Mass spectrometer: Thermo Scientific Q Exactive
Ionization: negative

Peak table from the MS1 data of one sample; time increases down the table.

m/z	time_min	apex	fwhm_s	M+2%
182.002	2.52	4.6e4	16	-
173.004	2.52	3.7e4	20	-
96.922	2.53	2.2e5	42	-
130.957	2.53	1.1e5	33	-
77.015	2.53	4.5e4	35	-
129.039	2.53	2.7e4	22	-
164.984	2.54	9.2e4	37	-
170.911	2.55	3.7e4	39	-
92.957	2.55	2.8e4	15	-
192.959	2.56	1.4e5	44	-
88.004	2.56	1.3e5	66	-
152.002	2.56	1.1e5	9	-
112.988	2.56	8.6e4	26	-
167.836	2.56	6.8e4	6	-
112.999	2.56	6.6e4	73	-
208.991	2.56	5.7e4	38	-
132.954	2.56	4.1e4	31	-
100.040	2.56	4.0e4	21	-
100.023	2.57	2.9e5	8	-
99.009	2.57	1.1e5	31	-
190.037	2.57	7.8e4	9	-
176.981	2.57	5.2e4	42	-
194.956	2.57	4.1e4	42	-
126.987	2.57	3.3e4	7	-
144.012	2.58	2.4e5	8	-
160.936	2.58	1.6e5	4	-
173.968	2.58	1.0e5	7	-
279.039	2.58	5.3e4	10	-
72.993	2.58	5.1e4	87	-
138.056	2.58	3.5e4	17	-
130.017	2.58	3.4e4	2	-
159.939	2.58	3.4e4	5	-
204.043	2.58	3.2e4	7	-
148.028	2.58	3.2e4	2	-
255.822	2.59	1.1e5	4	-
257.819	2.59	8.3e4	5	-
131.014	2.59	5.3e4	3	-
251.945	2.59	4.1e4	6	-
128.892	2.60	2.0e5	38	-
258.921	2.60	3.8e4	8	-
302.066	2.60	3.8e4	16	-
218.965	2.60	3.7e4	17	-
276.932	2.60	3.4e4	9	-
319.140	2.60	3.2e4	7	-
216.981	2.61	2.2e5	5	-
130.996	2.61	2.1e5	4	-
94.965	2.61	1.3e5	15	-
322.077	2.61	7.4e4	4	-
152.884	2.61	7.0e4	10	-
83.049	2.61	6.5e4	9	-
276.978	2.61	2.9e4	4	-
223.029	2.62	2.9e5	5	-
168.067	2.62	2.7e5	19	-
225.026	2.62	2.5e5	5	-
141.070	2.62	2.2e5	2	-
164.838	2.62	1.3e5	6	-
307.112	2.62	7.6e4	5	-
150.887	2.62	7.1e4	9	-
197.896	2.62	6.2e4	10	-
189.034	2.62	6.0e4	4	-
195.898	2.62	5.2e4	8	-
122.976	2.62	4.6e4	6	-
261.055	2.62	4.3e4	5	-
155.046	2.62	3.5e4	8	-
112.015	2.62	3.1e4	38	-
195.087	2.62	3.0e4	11	-
215.010	2.62	2.9e4	11	-
186.958	2.62	2.8e4	5	-
282.985	2.62	2.8e4	5	-
189.040	2.63	2.9e5	7	-
132.900	2.63	2.8e5	4	-
126.905	2.63	2.8e5	3	-
169.834	2.63	2.5e5	10	-
159.905	2.63	2.4e5	4	-
137.892	2.63	2.0e5	4	-
158.847	2.63	1.8e5	11	-
244.100	2.63	1.8e5	4	-
99.009	2.63	1.5e5	28	-
124.988	2.63	1.1e5	8	-
111.009	2.63	1.0e5	15	-
150.056	2.63	9.7e4	43	-
166.051	2.63	9.3e4	22	-
97.965	2.63	5.7e4	4	-
168.832	2.63	5.6e4	7	-
280.076	2.63	4.3e4	2	-
319.056	2.63	4.0e4	5	-
119.976	2.63	4.0e4	10	-
203.056	2.63	3.2e4	4	-
317.059	2.63	3.2e4	4	-
177.040	2.63	3.0e4	21	-
167.837	2.64	3.2e5	8	-
174.840	2.64	2.7e5	5	-
154.869	2.64	1.2e5	7	-
186.925	2.64	1.2e5	4	-
236.005	2.64	6.5e4	38	-
151.874	2.64	4.9e4	7	-
138.890	2.64	4.7e4	4	-
79.957	2.64	4.5e4	12	-
250.048	2.64	4.1e4	5	-
141.995	2.64	3.9e4	10	-
243.103	2.64	3.8e4	3	-
228.026	2.64	3.3e4	16	-
199.896	2.64	3.1e4	7	-
349.187	2.64	3.1e4	8	-
153.031	2.64	3.0e4	41	-
151.061	2.64	2.8e4	41	-
146.046	2.64	2.8e4	11	-
220.108	2.64	2.7e4	5	-
172.842	2.65	3.0e5	5	-
171.831	2.65	5.1e4	8	-
213.052	2.65	5.1e4	8	-
248.973	2.65	4.0e4	12	-
158.072	2.65	2.8e4	37	-
330.919	2.66	1.0e5	7	52
243.010	2.66	9.9e4	179	-
171.832	2.66	9.8e4	10	-
176.837	2.66	7.8e4	5	-
120.987	2.66	4.2e4	12	-
199.715	2.66	3.8e4	6	-
246.913	2.66	3.4e4	5	-
196.811	2.67	1.4e5	7	-
169.087	2.67	1.2e5	194	-
179.038	2.67	1.2e5	8	-
157.863	2.67	1.2e5	7	-
136.862	2.67	1.1e5	35	-
418.326	2.67	5.7e4	12	-
130.059	2.67	5.5e4	45	-
142.051	2.67	5.0e4	69	-
270.798	2.67	4.9e4	8	-
173.829	2.67	3.9e4	11	-
169.835	2.67	3.7e4	6	-
208.845	2.67	3.5e4	8	-
175.840	2.67	3.1e4	4	-
221.852	2.67	2.8e4	9	-
140.994	2.68	2.1e5	11	-
139.998	2.68	8.9e4	13	-
156.866	2.68	7.6e4	7	-
203.799	2.68	6.4e4	7	-
210.842	2.68	4.7e4	8	-
356.915	2.68	3.6e4	9	-
140.963	2.69	2.9e5	5	-
189.861	2.69	9.3e4	8	-
268.801	2.69	8.2e4	5	-
266.804	2.69	5.4e4	5	-
219.855	2.69	3.3e4	8	-
126.905	2.70	3.0e5	4	-
186.104	2.70	2.4e5	180	-
116.044	2.70	6.2e4	54	-
179.842	2.70	5.4e4	8	-
128.045	2.70	3.1e4	62	-
136.040	2.71	6.0e4	98	-
177.845	2.71	5.3e4	9	-
191.859	2.71	4.9e4	7	-
143.869	2.71	2.9e4	5	-
121.944	2.72	1.2e5	14	-
189.858	2.72	5.5e4	13	-
158.989	2.72	5.0e4	34	-
193.013	2.72	2.8e4	5	-
179.038	2.73	1.3e5	5	-
187.861	2.73	9.6e4	11	-
239.060	2.73	6.2e4	151	-
141.868	2.73	3.2e4	14	-
159.879	2.73	3.0e4	9	-
198.892	2.73	3.0e4	8	-
141.071	2.76	2.9e5	15	-
83.049	2.76	5.8e4	20	-
114.031	2.76	4.4e4	7	-
121.072	2.76	4.1e4	23	-
85.004	2.79	2.8e4	27	-
131.054	2.79	2.8e4	10	-
222.937	2.80	3.9e4	22	-
127.897	2.81	2.2e5	39	-
140.994	2.81	1.1e5	7	-
127.997	2.81	6.5e4	35	-
155.874	2.84	2.7e5	27	-
143.021	2.84	2.2e5	35	-
138.860	2.84	6.8e4	34	-
314.946	2.84	2.9e4	27	-
172.106	2.84	2.8e4	33	-
127.001	2.85	2.0e5	33	-
254.015	2.85	1.5e5	31	-
83.001	2.85	5.1e4	10	-
174.992	2.86	7.3e4	34	-
157.871	2.86	5.3e4	18	-
202.029	2.86	3.7e4	25	-
283.029	2.86	3.3e4	19	-
191.093	2.86	3.1e4	30	-
162.042	2.86	3.0e4	7	-
138.988	2.87	1.5e5	25	-
582.199	2.87	1.2e5	17	-
182.922	2.87	5.2e4	23	-
299.006	2.87	4.5e4	28	-
83.050	2.87	3.3e4	22	-
165.038	2.88	1.7e5	24	-
157.872	2.88	9.3e4	25	-
115.021	2.88	6.0e4	10	-
159.939	2.88	4.7e4	22	-
159.869	2.88	3.9e4	21	-
139.020	2.88	3.9e4	39	-
171.028	2.88	3.0e4	10	-
180.924	2.89	1.3e5	26	-
104.044	2.89	3.7e4	13	-
160.936	2.90	1.4e5	21	-
103.025	2.90	4.8e4	22	-
137.991	2.90	4.4e4	19	-
168.013	2.90	4.4e4	18	-
164.042	2.91	8.3e4	21	-
158.939	2.91	7.9e4	31	-
92.035	2.92	7.2e4	28	-
232.975	2.92	4.2e4	31	-
164.139	2.93	4.5e4	13	-
124.984	2.93	4.0e4	25	-
179.038	2.94	1.5e5	14	-
345.016	2.94	3.0e4	18	-
140.963	2.95	3.0e5	10	-
88.040	2.95	9.5e4	17	-
133.051	2.95	5.1e4	32	-
166.015	2.95	3.7e4	37	-
139.015	2.95	3.1e4	41	-
144.045	2.96	8.1e4	23	-
181.009	2.96	7.7e4	25	-
116.051	2.96	5.6e4	8	-
285.086	2.96	5.1e4	7	-
140.994	2.96	4.1e4	4	-
219.077	2.96	3.6e4	14	-
165.069	2.96	2.8e4	7	-
249.049	2.97	3.8e4	7	-
222.030	2.97	3.2e4	12	-
147.045	2.98	2.8e5	8	-
246.075	2.98	2.5e5	8	-
244.100	2.98	1.2e5	10	-
146.082	2.98	1.1e5	9	-
177.077	2.98	7.7e4	28	-
328.078	2.98	3.8e4	7	-
144.992	2.98	3.5e4	63	-
158.061	2.98	3.0e4	8	-
143.991	2.99	1.4e5	22	-
162.056	2.99	9.7e4	8	-
253.031	2.99	7.9e4	28	-
300.107	2.99	6.9e4	10	-
305.023	2.99	6.9e4	22	-
243.103	2.99	3.4e4	13	-
216.088	2.99	3.2e4	13	-
134.866	3.00	2.6e5	19	-
175.025	3.00	9.4e4	13	-
234.976	3.00	8.5e4	35	-
328.984	3.00	4.5e4	19	-
286.974	3.02	5.2e4	19	-
263.012	3.02	4.1e4	20	-
120.038	3.02	3.6e4	23	-
165.056	3.03	4.4e4	99	-
270.942	3.03	4.0e4	9	-
140.964	3.04	2.7e5	2	-
204.971	3.04	8.5e4	21	-
229.144	3.04	3.4e4	25	-
166.994	3.04	3.3e4	108	-
246.981	3.05	1.1e5	19	-
199.805	3.05	3.4e4	3	-
141.071	3.06	2.8e5	20	-
151.026	3.06	1.3e5	7	-
124.040	3.06	3.0e4	62	-
154.087	3.06	2.7e4	29	-
101.981	3.07	3.1e4	21	-
141.070	3.09	1.8e5	3	-
130.135	3.09	1.2e5	4	-
341.076	3.09	4.3e4	10	-
295.050	3.09	3.5e4	10	-
401.098	3.09	3.3e4	8	-
365.038	3.09	2.8e4	5	-
123.989	3.11	3.0e4	31	-
140.964	3.12	1.8e5	7	-
74.024	3.13	1.1e5	43	-
105.955	3.13	3.1e4	11	-
255.197	3.13	3.0e4	31	-
287.150	3.13	2.7e4	32	-
116.035	3.14	2.6e5	13	-
99.926	3.14	1.1e5	34	-
83.049	3.14	6.3e4	25	-
144.067	3.14	4.9e4	81	-
84.022	3.14	3.7e4	38	-
288.014	3.14	3.4e4	5	-
143.916	3.15	8.6e4	31	-
79.957	3.16	2.6e5	4	-
322.069	3.16	1.2e5	8	-
125.036	3.16	3.2e4	40	-
155.046	3.16	2.8e4	7	-
319.094	3.17	1.6e5	14	-
181.029	3.17	6.5e4	9	-
170.082	3.17	3.8e4	42	-
215.104	3.17	3.5e4	8	-
131.084	3.18	7.9e4	6	-
102.020	3.19	2.9e5	10	-
384.088	3.19	2.3e5	8	-
259.073	3.19	1.4e5	13	-
175.061	3.19	1.4e5	29	-
114.936	3.19	1.3e5	25	-
497.172	3.19	5.8e4	6	-
238.091	3.19	5.6e4	7	-
247.119	3.19	5.3e4	20	-
83.001	3.19	5.0e4	5	-
126.020	3.19	4.5e4	11	-
180.981	3.19	3.2e4	10	-
163.061	3.19	3.1e4	10	-
162.982	3.19	3.0e4	89	-
418.001	3.19	2.9e4	5	-
173.956	3.19	2.9e4	14	-
310.997	3.19	2.8e4	8	-
362.106	3.20	2.8e5	5	-
231.099	3.20	2.7e5	5	-
171.066	3.20	2.3e5	11	-
173.045	3.20	1.5e5	25	-
181.014	3.20	1.3e5	7	-
184.958	3.20	1.1e5	5	-
173.057	3.20	1.1e5	6	-
217.108	3.20	1.1e5	11	-
350.109	3.20	1.1e5	6	-
245.103	3.20	1.1e5	14	-
132.030	3.20	1.0e5	6	-
221.067	3.20	9.2e4	5	-
185.022	3.20	9.2e4	5	-
173.093	3.20	8.0e4	5	-
200.020	3.20	7.8e4	5	-
144.030	3.20	7.7e4	12	-
199.038	3.20	6.9e4	5	-
250.068	3.20	6.8e4	5	-
213.077	3.20	6.6e4	46	-
106.981	3.20	6.6e4	8	-
337.044	3.20	6.5e4	6	-
279.095	3.20	6.5e4	4	-
347.135	3.20	6.4e4	6	-
182.997	3.20	6.4e4	5	-
238.089	3.20	6.2e4	7	-
215.129	3.20	6.1e4	11	-
179.035	3.20	6.0e4	7	-
199.061	3.20	5.6e4	9	-
299.092	3.20	4.9e4	5	-
145.062	3.20	4.9e4	8	-
215.067	3.20	4.6e4	5	-
229.072	3.20	4.5e4	11	-
142.999	3.20	4.4e4	3	-
185.045	3.20	4.4e4	14	-
475.190	3.20	4.3e4	4	-
261.098	3.20	4.2e4	9	-
231.124	3.20	4.1e4	12	-
157.014	3.20	3.9e4	5	-
133.014	3.20	3.8e4	11	-
172.025	3.20	3.8e4	8	-
273.098	3.20	3.6e4	12	-
196.073	3.20	3.4e4	12	-
206.049	3.20	3.3e4	3	-
347.171	3.20	3.2e4	25	-
333.043	3.20	3.1e4	4	-
138.056	3.20	2.9e4	28	-
305.045	3.21	3.0e5	5	-
135.030	3.21	2.8e5	7	-
130.136	3.21	1.9e5	2	-
201.113	3.21	1.7e5	8	-
231.087	3.21	1.6e5	11	-
105.019	3.21	1.3e5	7	-
278.070	3.21	1.2e5	5	-
207.956	3.21	9.6e4	5	-
217.072	3.21	7.8e4	7	-
527.134	3.21	7.4e4	7	-
201.040	3.21	7.2e4	8	-
149.045	3.21	7.2e4	7	-
191.020	3.21	6.8e4	11	-
200.986	3.21	6.1e4	5	-
229.108	3.21	6.0e4	14	-
333.119	3.21	5.0e4	3	-
177.040	3.21	4.3e4	9	-
120.987	3.21	4.3e4	3	-
156.030	3.21	4.3e4	5	-
249.098	3.21	4.2e4	9	-
276.055	3.21	4.2e4	4	-
247.082	3.21	4.1e4	8	-
81.953	3.21	4.0e4	5	-
230.103	3.21	4.0e4	8	-
257.103	3.21	3.9e4	17	-
157.025	3.21	3.7e4	8	-
191.056	3.21	3.7e4	28	-
167.046	3.21	3.4e4	7	-
245.067	3.21	3.1e4	8	-
207.030	3.21	3.0e4	4	-
209.013	3.21	3.0e4	5	-
243.087	3.21	2.8e4	6	-
96.960	3.22	2.8e5	6	-
154.966	3.22	2.5e5	5	-
99.006	3.22	2.5e5	21	-
122.976	3.22	1.9e5	9	-
219.087	3.22	1.8e5	8	-
249.022	3.22	1.8e5	5	-
125.007	3.22	1.6e5	7	-
157.051	3.22	1.4e5	58	-
127.077	3.22	1.1e5	10	-
168.981	3.22	9.3e4	4	-
125.097	3.22	9.0e4	8	-
263.114	3.22	8.4e4	7	-
215.056	3.22	7.5e4	7	-
125.005	3.22	7.4e4	7	-
127.052	3.22	5.2e4	8	-
